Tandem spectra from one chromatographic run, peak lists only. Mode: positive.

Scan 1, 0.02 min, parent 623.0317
m/z (Th), RelativeIntensity
289.924, 6
331.938, 7
351.946, 5
393.959, 12
413.967, 9
415.964, 9
455.978, 15
457.977, 4
475.986, 13
477.983, 27
540.002, 75
541.007, 10
558.014, 30
623.032, 100

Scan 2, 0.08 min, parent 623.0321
m/z (Th), RelativeIntensity
289.926, 4
331.939, 7
351.946, 5
393.960, 14
413.970, 10
415.964, 9
455.979, 13
457.976, 4
475.988, 17
477.983, 26
540.003, 82
541.007, 9
558.014, 30
623.032, 100

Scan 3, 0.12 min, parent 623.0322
m/z (Th), RelativeIntensity
289.925, 4
331.939, 7
351.947, 6
393.960, 15
413.968, 9
415.964, 10
455.980, 13
457.975, 4
475.988, 16
477.983, 31
540.003, 80
541.005, 10
558.013, 31
623.033, 100

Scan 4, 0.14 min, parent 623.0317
m/z (Th), RelativeIntensity
331.939, 7
351.949, 5
393.961, 12
413.967, 7
415.965, 9
455.978, 13
457.976, 4
475.987, 16
477.984, 27
540.003, 74
541.007, 6
558.014, 26
623.032, 100

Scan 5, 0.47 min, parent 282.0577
m/z (Th), RelativeIntensity
98.927, 11
102.923, 6
103.923, 3
116.945, 4
120.936, 5
182.030, 27
194.028, 3
195.994, 3
198.976, 4
210.029, 32
210.064, 34
238.062, 100
239.067, 10
282.056, 15

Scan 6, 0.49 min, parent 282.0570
m/z (Th), RelativeIntensity
98.929, 17
100.933, 4
102.925, 4
116.944, 6
132.919, 3
178.976, 3
182.030, 29
210.028, 34
210.064, 32
211.068, 6
238.063, 100
239.066, 12
282.059, 22

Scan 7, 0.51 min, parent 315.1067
m/z (Th), RelativeIntensity
98.929, 11
104.988, 21
105.990, 4
116.944, 10
134.959, 6
149.024, 100
150.026, 8
150.933, 2
151.029, 2
176.958, 5
194.970, 3
250.952, 2
274.955, 5
292.969, 5

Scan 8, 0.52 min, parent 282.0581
m/z (Th), RelativeIntensity
98.929, 14
99.931, 6
102.923, 7
116.942, 9
182.029, 25
183.032, 6
197.945, 5
210.028, 39
210.063, 33
211.030, 5
211.065, 8
238.063, 100
239.064, 16
282.058, 28

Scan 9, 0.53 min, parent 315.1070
m/z (Th), RelativeIntensity
98.930, 13
104.989, 42
116.942, 4
149.023, 100
150.026, 7
150.929, 2
176.957, 6
184.928, 2
190.965, 2
194.968, 6
196.946, 2
274.957, 5
292.967, 11

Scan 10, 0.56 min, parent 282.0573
m/z (Th), RelativeIntensity
98.930, 36
99.933, 7
102.924, 9
116.942, 12
134.957, 9
160.958, 6
182.029, 30
210.028, 40
210.063, 44
211.067, 8
225.013, 6
238.063, 100
239.065, 5
282.056, 35

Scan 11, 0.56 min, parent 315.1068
m/z (Th), RelativeIntensity
98.929, 6
104.988, 42
116.944, 7
134.956, 5
149.024, 100
150.027, 12
156.981, 3
176.958, 3
194.971, 6
212.984, 4
214.926, 3
247.062, 3
274.955, 3
292.969, 11

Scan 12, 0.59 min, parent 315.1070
m/z (Th), RelativeIntensity
98.929, 12
101.904, 4
104.988, 45
105.991, 6
116.943, 9
134.957, 5
149.023, 100
150.027, 25
152.970, 5
176.959, 8
194.971, 6
256.944, 11
274.951, 7
292.968, 15

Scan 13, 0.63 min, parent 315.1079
m/z (Th), RelativeIntensity
98.928, 13
104.988, 44
105.990, 2
116.943, 5
149.024, 100
150.028, 13
150.933, 3
176.956, 5
186.901, 2
191.945, 4
194.972, 5
274.958, 4
292.968, 11

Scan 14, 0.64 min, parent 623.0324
m/z (Th), RelativeIntensity
289.926, 4
331.940, 9
351.947, 6
393.960, 16
413.966, 11
415.962, 13
455.980, 15
457.977, 5
475.988, 18
477.983, 30
540.003, 82
541.007, 10
558.014, 29
623.032, 100

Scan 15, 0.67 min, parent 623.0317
m/z (Th), RelativeIntensity
289.925, 4
331.939, 8
351.947, 7
393.960, 16
413.969, 9
415.964, 11
455.980, 17
457.978, 4
475.989, 17
477.983, 28
540.003, 76
541.003, 8
558.015, 28
623.032, 100

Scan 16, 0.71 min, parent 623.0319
m/z (Th), RelativeIntensity
331.939, 8
351.946, 6
353.942, 4
393.961, 14
413.967, 10
415.964, 9
455.980, 15
457.975, 5
475.987, 20
477.983, 27
540.003, 83
541.004, 8
558.014, 27
623.032, 100

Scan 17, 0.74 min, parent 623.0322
m/z (Th), RelativeIntensity
289.926, 5
331.939, 7
351.946, 6
393.959, 14
413.968, 12
415.964, 12
455.981, 14
457.975, 5
475.988, 18
477.983, 31
540.002, 77
541.006, 9
558.015, 31
623.033, 100

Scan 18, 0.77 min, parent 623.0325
m/z (Th), RelativeIntensity
289.925, 7
331.939, 9
351.946, 7
393.961, 16
413.968, 13
415.964, 12
455.981, 15
457.976, 5
475.988, 17
477.983, 31
540.003, 85
541.005, 10
558.014, 28
623.032, 100

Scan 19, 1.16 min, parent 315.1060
m/z (Th), RelativeIntensity
98.929, 16
104.989, 33
105.993, 4
116.943, 7
134.956, 4
149.023, 100
150.028, 10
176.956, 5
194.971, 8
212.984, 4
250.950, 4
274.956, 4
292.967, 10

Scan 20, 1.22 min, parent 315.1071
m/z (Th), RelativeIntensity
98.928, 17
104.988, 34
105.993, 5
116.942, 5
132.920, 4
149.024, 100
150.026, 10
152.969, 4
176.956, 3
194.971, 6
197.945, 3
256.946, 3
274.958, 6
292.967, 9

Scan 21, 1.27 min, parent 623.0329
m/z (Th), RelativeIntensity
331.938, 8
351.946, 7
353.943, 4
393.961, 16
413.968, 11
415.964, 11
455.981, 16
457.976, 5
475.988, 17
477.984, 33
540.003, 81
541.006, 9
558.016, 28
623.033, 100

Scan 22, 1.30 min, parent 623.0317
m/z (Th), RelativeIntensity
289.925, 5
331.940, 8
351.947, 6
393.961, 15
413.968, 13
415.963, 12
455.981, 14
457.978, 6
475.988, 15
477.982, 31
540.003, 81
541.005, 8
558.013, 30
623.032, 100

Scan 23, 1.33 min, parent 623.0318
m/z (Th), RelativeIntensity
289.925, 5
331.938, 9
351.945, 8
393.960, 16
413.967, 12
415.963, 12
455.979, 14
475.987, 17
477.983, 34
540.002, 81
541.005, 9
558.013, 30
559.016, 4
623.031, 100

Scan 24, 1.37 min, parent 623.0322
m/z (Th), RelativeIntensity
289.925, 6
331.938, 9
351.946, 5
393.959, 15
413.968, 9
415.962, 11
455.981, 13
457.975, 5
475.987, 17
477.983, 32
540.003, 77
541.005, 7
558.015, 30
623.032, 100

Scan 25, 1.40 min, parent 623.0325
m/z (Th), RelativeIntensity
289.925, 6
331.938, 7
351.948, 7
393.960, 16
413.967, 9
415.964, 11
455.980, 14
475.987, 17
477.983, 29
478.987, 5
540.004, 77
541.007, 10
558.013, 26
623.032, 100

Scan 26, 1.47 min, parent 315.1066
m/z (Th), RelativeIntensity
98.929, 19
104.988, 41
105.991, 5
116.946, 8
134.958, 6
149.024, 100
150.028, 11
152.971, 3
176.955, 7
194.972, 4
233.048, 2
256.941, 2
274.957, 7
292.971, 8

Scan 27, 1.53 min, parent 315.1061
m/z (Th), RelativeIntensity
98.928, 11
104.988, 48
105.992, 4
116.944, 9
134.958, 4
149.024, 100
150.028, 11
176.957, 6
194.972, 6
215.957, 3
232.942, 2
256.945, 4
274.958, 5
292.966, 10

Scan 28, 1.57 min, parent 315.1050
m/z (Th), RelativeIntensity
95.040, 2
98.929, 13
104.988, 32
105.994, 3
116.944, 8
134.957, 4
149.024, 100
150.028, 6
176.959, 4
189.958, 2
194.971, 6
212.982, 3
274.954, 9
292.969, 8

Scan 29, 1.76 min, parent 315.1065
m/z (Th), RelativeIntensity
98.930, 11
104.989, 33
105.991, 2
116.945, 9
134.962, 4
149.023, 100
150.028, 11
152.978, 2
176.956, 2
194.971, 5
232.955, 2
274.955, 4
292.965, 12

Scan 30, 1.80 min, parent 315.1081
m/z (Th), RelativeIntensity
98.930, 9
104.989, 42
110.027, 2
116.944, 11
134.961, 4
149.024, 100
150.025, 7
168.906, 3
176.957, 6
179.931, 3
194.971, 8
212.988, 3
274.957, 10
292.968, 11

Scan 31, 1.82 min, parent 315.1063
m/z (Th), RelativeIntensity
98.929, 17
104.988, 22
105.991, 4
116.944, 5
149.024, 100
150.028, 13
152.972, 4
194.974, 3
212.984, 3
234.940, 5
238.065, 3
256.942, 3
274.958, 7
292.968, 9

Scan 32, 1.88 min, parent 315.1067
m/z (Th), RelativeIntensity
98.929, 11
104.988, 31
105.995, 5
116.943, 11
134.956, 6
149.023, 100
150.026, 8
194.969, 5
212.982, 3
216.922, 2
250.951, 3
256.937, 3
274.960, 6
292.965, 7

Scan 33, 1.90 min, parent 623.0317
m/z (Th), RelativeIntensity
289.926, 5
331.940, 7
351.946, 6
393.961, 17
413.969, 12
415.963, 11
455.981, 14
475.988, 18
477.984, 30
478.984, 4
540.003, 81
541.007, 9
558.016, 26
623.033, 100

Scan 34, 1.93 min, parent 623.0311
m/z (Th), RelativeIntensity
289.925, 5
331.937, 8
351.946, 6
393.960, 14
413.967, 10
415.964, 12
455.980, 14
457.975, 5
475.987, 18
477.984, 30
540.003, 83
541.006, 9
558.014, 29
623.032, 100

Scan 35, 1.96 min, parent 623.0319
m/z (Th), RelativeIntensity
289.923, 5
331.939, 9
351.947, 7
353.945, 5
393.959, 17
413.966, 10
415.964, 11
455.980, 13
475.988, 17
477.983, 34
540.003, 80
541.004, 9
558.015, 28
623.031, 100

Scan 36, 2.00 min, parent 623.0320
m/z (Th), RelativeIntensity
289.926, 5
331.940, 7
351.948, 7
393.960, 17
413.967, 13
415.964, 11
455.980, 16
457.978, 4
475.988, 19
477.983, 29
540.003, 84
541.006, 10
558.013, 32
623.032, 100

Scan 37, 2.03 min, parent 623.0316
m/z (Th), RelativeIntensity
331.940, 8
351.946, 8
353.943, 4
393.959, 18
413.968, 9
415.964, 10
455.979, 16
457.977, 5
475.988, 17
477.983, 30
540.003, 80
541.004, 9
558.013, 30
623.032, 100

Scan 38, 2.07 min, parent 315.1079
m/z (Th), RelativeIntensity
98.929, 15
104.988, 46
116.943, 3
149.023, 100
150.028, 7
150.931, 3
152.977, 2
172.911, 3
176.959, 4
194.969, 6
212.948, 4
256.943, 7
274.957, 5
292.968, 11

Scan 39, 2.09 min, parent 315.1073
m/z (Th), RelativeIntensity
98.929, 26
104.989, 36
116.943, 8
134.958, 3
149.024, 100
150.028, 6
152.974, 2
194.971, 5
212.947, 3
256.943, 3
274.956, 8
292.967, 9

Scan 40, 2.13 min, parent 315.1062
m/z (Th), RelativeIntensity
98.928, 10
104.989, 32
105.992, 6
116.944, 6
134.956, 7
149.023, 100
150.028, 4
168.944, 3
176.960, 5
194.971, 5
214.996, 3
250.954, 4
274.953, 6
292.968, 11

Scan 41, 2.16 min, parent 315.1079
m/z (Th), RelativeIntensity
98.929, 11
101.904, 3
104.988, 31
105.992, 7
116.944, 8
134.957, 7
149.023, 100
150.028, 12
150.937, 2
176.958, 4
194.971, 5
256.939, 2
274.963, 7
292.970, 9

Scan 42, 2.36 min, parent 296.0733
m/z (Th), RelativeIntensity
98.929, 14
110.029, 3
116.943, 10
132.919, 8
150.935, 6
168.047, 6
191.942, 6
194.968, 3
236.047, 26
240.042, 3
268.040, 22
268.075, 5
269.042, 5
296.074, 100

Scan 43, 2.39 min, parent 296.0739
m/z (Th), RelativeIntensity
98.928, 7
116.942, 9
132.920, 4
134.955, 6
150.935, 6
176.957, 5
180.048, 3
194.971, 7
236.046, 17
237.050, 3
240.042, 6
268.041, 15
268.074, 9
296.074, 100

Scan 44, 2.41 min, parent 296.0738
m/z (Th), RelativeIntensity
98.928, 9
116.942, 9
132.919, 5
134.957, 7
150.933, 9
168.052, 3
176.958, 6
194.971, 5
236.047, 26
237.051, 4
240.044, 4
268.041, 15
268.073, 5
296.074, 100

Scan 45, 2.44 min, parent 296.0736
m/z (Th), RelativeIntensity
98.928, 13
116.944, 8
132.918, 12
134.958, 6
150.931, 5
168.048, 9
191.942, 5
209.956, 7
236.047, 41
268.039, 21
268.076, 5
269.042, 6
292.969, 6
296.075, 100

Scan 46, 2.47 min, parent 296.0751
m/z (Th), RelativeIntensity
98.929, 24
132.919, 11
150.933, 6
152.970, 6
168.047, 9
176.960, 7
191.942, 7
194.969, 10
200.042, 7
236.047, 49
237.046, 8
268.038, 16
268.078, 11
296.075, 100

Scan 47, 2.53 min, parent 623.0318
m/z (Th), RelativeIntensity
289.926, 5
331.938, 10
351.945, 6
393.959, 15
413.967, 10
415.963, 10
455.981, 15
457.977, 5
475.988, 15
477.985, 29
540.003, 79
541.008, 9
558.013, 28
623.032, 100

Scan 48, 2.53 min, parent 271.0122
m/z (Th), RelativeIntensity
64.984, 3
79.997, 4
92.001, 36
93.004, 5
95.998, 2
108.000, 100
109.005, 6
110.016, 6
115.985, 16
155.977, 89
156.980, 4
157.974, 4
177.943, 2
271.010, 3

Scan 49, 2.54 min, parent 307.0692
m/z (Th), RelativeIntensity
95.013, 14
96.020, 18
108.000, 16
120.003, 52
123.038, 53
124.045, 100
136.001, 30
148.014, 39
183.976, 49
186.003, 27
204.016, 69
213.089, 13
241.085, 64
307.069, 65

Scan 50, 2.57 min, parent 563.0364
m/z (Th), RelativeIntensity
155.976, 16
156.977, 2
271.013, 14
279.078, 2
292.996, 100
293.999, 12
294.992, 10
308.965, 2
311.007, 4
326.972, 3
344.988, 10
346.992, 2
363.000, 11
364.994, 2

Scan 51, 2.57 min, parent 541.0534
m/z (Th), RelativeIntensity
108.000, 8
115.985, 3
155.976, 100
156.979, 7
157.973, 4
271.012, 82
272.015, 11
273.009, 7

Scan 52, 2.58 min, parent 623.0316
m/z (Th), RelativeIntensity
289.925, 6
331.938, 5
351.947, 5
353.943, 5
393.960, 14
413.967, 10
415.964, 10
455.980, 13
475.988, 15
477.983, 28
540.003, 74
541.006, 8
558.014, 29
623.031, 100

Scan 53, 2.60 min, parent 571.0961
m/z (Th), RelativeIntensity
204.018, 2
226.002, 3
279.072, 11
292.996, 17
301.056, 100
302.059, 16
303.054, 4
344.987, 2
363.000, 4

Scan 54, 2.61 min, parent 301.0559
m/z (Th), RelativeIntensity
93.007, 6
98.928, 9
124.046, 10
126.993, 6
145.024, 18
155.975, 8
157.972, 5
180.014, 7
203.984, 5
214.998, 9
216.041, 5
226.001, 14
289.996, 5
301.056, 100

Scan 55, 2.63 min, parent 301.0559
m/z (Th), RelativeIntensity
93.008, 8
98.928, 14
108.002, 11
124.044, 8
145.024, 19
146.035, 7
156.980, 8
180.009, 7
196.982, 13
198.025, 10
213.088, 15
214.994, 10
226.000, 8
301.057, 100

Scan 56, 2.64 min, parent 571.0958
m/z (Th), RelativeIntensity
279.072, 14
292.996, 14
293.997, 3
301.056, 100
302.060, 12
303.052, 5
344.984, 3
363.000, 4

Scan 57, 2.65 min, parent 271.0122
m/z (Th), RelativeIntensity
64.982, 3
67.994, 2
79.998, 3
92.001, 35
93.004, 2
95.998, 3
108.000, 100
109.003, 6
110.015, 8
115.985, 16
155.977, 86
156.979, 5
157.972, 3

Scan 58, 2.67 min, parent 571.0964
m/z (Th), RelativeIntensity
155.976, 2
226.000, 2
271.011, 2
279.073, 3
292.995, 19
294.004, 2
301.056, 100
302.059, 14
303.057, 5
362.996, 3

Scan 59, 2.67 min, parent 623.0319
m/z (Th), RelativeIntensity
289.923, 4
331.938, 5
351.946, 6
393.960, 14
413.969, 10
415.963, 11
455.980, 12
457.978, 5
475.987, 14
477.982, 26
540.003, 74
541.005, 8
558.014, 27
623.032, 100

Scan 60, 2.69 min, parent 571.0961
m/z (Th), RelativeIntensity
146.032, 2
155.978, 4
225.998, 3
279.073, 5
292.997, 17
293.998, 3
301.056, 100
302.059, 15
303.054, 4
344.985, 2
362.996, 4

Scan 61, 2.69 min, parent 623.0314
m/z (Th), RelativeIntensity
289.925, 4
331.939, 8
351.946, 6
393.959, 14
413.967, 11
415.964, 10
455.980, 11
457.975, 4
475.989, 12
477.985, 25
540.003, 70
541.005, 10
558.014, 26
623.032, 100

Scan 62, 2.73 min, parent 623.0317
m/z (Th), RelativeIntensity
289.925, 4
331.939, 8
351.946, 7
393.959, 17
413.966, 9
415.963, 12
455.981, 13
457.975, 4
475.988, 17
477.983, 28
540.003, 78
541.005, 10
558.014, 27
623.032, 100

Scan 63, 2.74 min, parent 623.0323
m/z (Th), RelativeIntensity
331.939, 8
351.947, 6
393.961, 16
413.967, 12
415.964, 10
455.980, 12
457.976, 6
475.987, 16
477.983, 29
540.003, 77
541.008, 9
558.015, 27
559.015, 4
623.031, 100

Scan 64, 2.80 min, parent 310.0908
m/z (Th), RelativeIntensity
84.032, 5
116.944, 6
182.031, 5
210.029, 30
210.064, 21
211.034, 6
211.071, 6
235.045, 6
236.047, 6
238.062, 100
239.067, 22
282.057, 83
283.060, 10
310.092, 64

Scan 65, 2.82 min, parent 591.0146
m/z (Th), RelativeIntensity
108.000, 2
155.976, 12
285.002, 9
287.002, 4
306.986, 100
307.988, 13
308.983, 31
309.983, 2
324.997, 4
358.976, 5
376.987, 6
378.986, 3

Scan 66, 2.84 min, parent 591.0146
m/z (Th), RelativeIntensity
155.976, 11
285.001, 8
286.999, 3
306.986, 100
307.988, 13
308.983, 33
309.988, 3
324.998, 3
340.963, 2
358.976, 5
360.971, 2
376.987, 5

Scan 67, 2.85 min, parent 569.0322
m/z (Th), RelativeIntensity
108.000, 7
155.976, 100
156.979, 6
157.974, 3
285.002, 73
286.005, 8
286.999, 22

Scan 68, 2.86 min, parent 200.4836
m/z (Th), RelativeIntensity
71.900, 3
92.001, 3
98.929, 100
108.001, 4
116.943, 53
134.958, 32
152.970, 7
155.976, 4
156.990, 2
157.977, 4
167.931, 3
175.986, 2
176.950, 4
185.943, 8

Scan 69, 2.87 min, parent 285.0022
m/z (Th), RelativeIntensity
64.983, 3
67.995, 3
79.998, 3
92.001, 34
93.004, 2
95.997, 3
108.000, 100
109.003, 6
110.016, 6
129.977, 11
131.974, 3
155.976, 76
156.979, 4
157.972, 2

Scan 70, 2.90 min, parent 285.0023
m/z (Th), RelativeIntensity
64.983, 3
67.995, 2
79.999, 3
92.001, 37
93.005, 3
95.997, 3
108.000, 100
109.003, 6
110.017, 8
129.977, 9
155.977, 77
156.979, 5
157.974, 2

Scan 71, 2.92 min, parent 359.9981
m/z (Th), RelativeIntensity
98.928, 7
104.988, 7
108.003, 16
129.972, 5
155.976, 100
163.041, 23
220.986, 5
256.946, 7
274.956, 11
275.010, 4
285.001, 49
292.965, 30
300.948, 5
318.966, 5

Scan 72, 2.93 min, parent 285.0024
m/z (Th), RelativeIntensity
64.983, 3
79.999, 3
92.001, 38
93.004, 2
95.997, 3
108.000, 100
109.003, 5
110.016, 7
129.977, 8
131.975, 3
155.976, 75
156.979, 5
157.973, 2

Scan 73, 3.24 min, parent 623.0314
m/z (Th), RelativeIntensity
289.925, 5
331.940, 8
351.948, 6
393.961, 16
413.967, 10
415.962, 11
455.981, 17
457.977, 5
475.987, 18
477.984, 32
540.003, 78
541.005, 11
558.014, 31
623.033, 100

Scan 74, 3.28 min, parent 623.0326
m/z (Th), RelativeIntensity
289.924, 4
331.941, 8
351.947, 7
393.960, 14
413.967, 12
415.964, 14
455.980, 13
457.978, 4
475.988, 18
477.983, 33
540.003, 85
541.004, 9
558.014, 31
623.032, 100

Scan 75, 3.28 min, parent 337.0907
m/z (Th), RelativeIntensity
120.002, 15
136.002, 20
148.012, 17
154.026, 100
155.033, 66
156.042, 77
157.014, 26
183.976, 22
201.026, 11
217.996, 11
273.077, 35
274.956, 8
292.968, 11
337.091, 25

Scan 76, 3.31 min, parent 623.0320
m/z (Th), RelativeIntensity
331.939, 9
351.946, 6
393.960, 19
413.966, 12
415.964, 12
455.979, 14
457.977, 6
475.986, 20
477.984, 32
478.990, 5
540.004, 78
541.004, 8
558.015, 30
623.033, 100

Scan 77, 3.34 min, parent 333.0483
m/z (Th), RelativeIntensity
92.000, 4
98.929, 3
104.988, 11
108.000, 7
127.010, 5
149.023, 17
154.024, 3
155.976, 6
156.043, 11
202.005, 3
203.006, 3
292.971, 5
311.068, 4
333.048, 100

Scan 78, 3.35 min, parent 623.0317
m/z (Th), RelativeIntensity
155.976, 8
156.042, 9
245.080, 3
311.065, 100
312.067, 14
313.063, 5
393.962, 2
475.987, 2
477.984, 4
540.003, 9
558.015, 3
623.031, 13

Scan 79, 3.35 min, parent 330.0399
m/z (Th), RelativeIntensity
104.988, 14
107.999, 46
127.009, 15
149.023, 43
154.027, 17
155.977, 70
156.042, 100
170.020, 15
177.020, 12
202.004, 13
230.021, 14
245.082, 16
311.063, 76
330.041, 21

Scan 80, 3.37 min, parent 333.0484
m/z (Th), RelativeIntensity
95.004, 6
104.988, 18
108.000, 6
145.987, 5
149.025, 68
149.100, 6
150.024, 10
154.027, 9
156.039, 17
176.965, 6
193.954, 6
217.998, 7
333.048, 100

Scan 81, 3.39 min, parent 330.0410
m/z (Th), RelativeIntensity
98.928, 12
104.988, 23
108.004, 8
149.023, 100
155.976, 7
156.036, 9
177.016, 8
212.087, 7
227.051, 7
231.061, 7
251.948, 7
257.089, 7
263.064, 8
287.104, 8

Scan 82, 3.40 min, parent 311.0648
m/z (Th), RelativeIntensity
92.001, 12
108.000, 42
127.010, 4
141.015, 4
154.026, 12
155.034, 8
155.976, 38
156.042, 100
157.044, 6
173.026, 8
217.997, 8
230.055, 5
245.081, 12
311.065, 16

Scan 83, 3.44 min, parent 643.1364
m/z (Th), RelativeIntensity
86.049, 4
333.047, 100
334.051, 14
335.049, 7
337.090, 25
355.037, 5
622.025, 4

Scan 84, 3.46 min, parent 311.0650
m/z (Th), RelativeIntensity
92.001, 17
108.000, 54
149.023, 5
154.026, 13
155.035, 10
155.976, 46
156.042, 100
157.045, 7
173.026, 9
217.997, 6
230.056, 10
238.063, 6
245.078, 14
311.064, 16

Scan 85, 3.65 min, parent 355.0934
m/z (Th), RelativeIntensity
108.001, 9
155.975, 15
168.044, 21
186.035, 17
200.053, 15
229.051, 11
242.070, 12
243.065, 51
244.072, 35
248.010, 9
257.083, 27
259.098, 53
305.054, 100
306.060, 12

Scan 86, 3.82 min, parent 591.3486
m/z (Th), RelativeIntensity
117.027, 2
233.108, 13
234.111, 2
278.171, 100
279.174, 21

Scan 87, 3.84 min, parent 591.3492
m/z (Th), RelativeIntensity
233.109, 14
234.112, 3
278.171, 100
279.175, 20

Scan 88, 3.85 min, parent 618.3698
m/z (Th), RelativeIntensity
233.108, 11
278.171, 100
279.174, 22
393.959, 4
413.967, 3
415.964, 3
455.980, 4
475.987, 4
477.983, 7
540.002, 21
558.015, 8

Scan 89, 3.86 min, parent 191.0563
m/z (Th), RelativeIntensity
115.012, 3
152.023, 2
165.035, 25
166.041, 3
178.050, 7
189.040, 47
191.055, 100

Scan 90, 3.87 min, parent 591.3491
m/z (Th), RelativeIntensity
233.108, 15
234.112, 3
278.171, 100
279.175, 20
280.178, 2

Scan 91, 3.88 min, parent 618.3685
m/z (Th), RelativeIntensity
233.110, 13
278.171, 100
279.175, 23
331.938, 4
393.960, 7
413.968, 5
415.962, 5
455.980, 6
457.976, 3
475.990, 8
477.982, 12
540.003, 34
541.004, 3
558.015, 13

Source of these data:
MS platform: impact HD
Sample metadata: run type: pooled QC
Project: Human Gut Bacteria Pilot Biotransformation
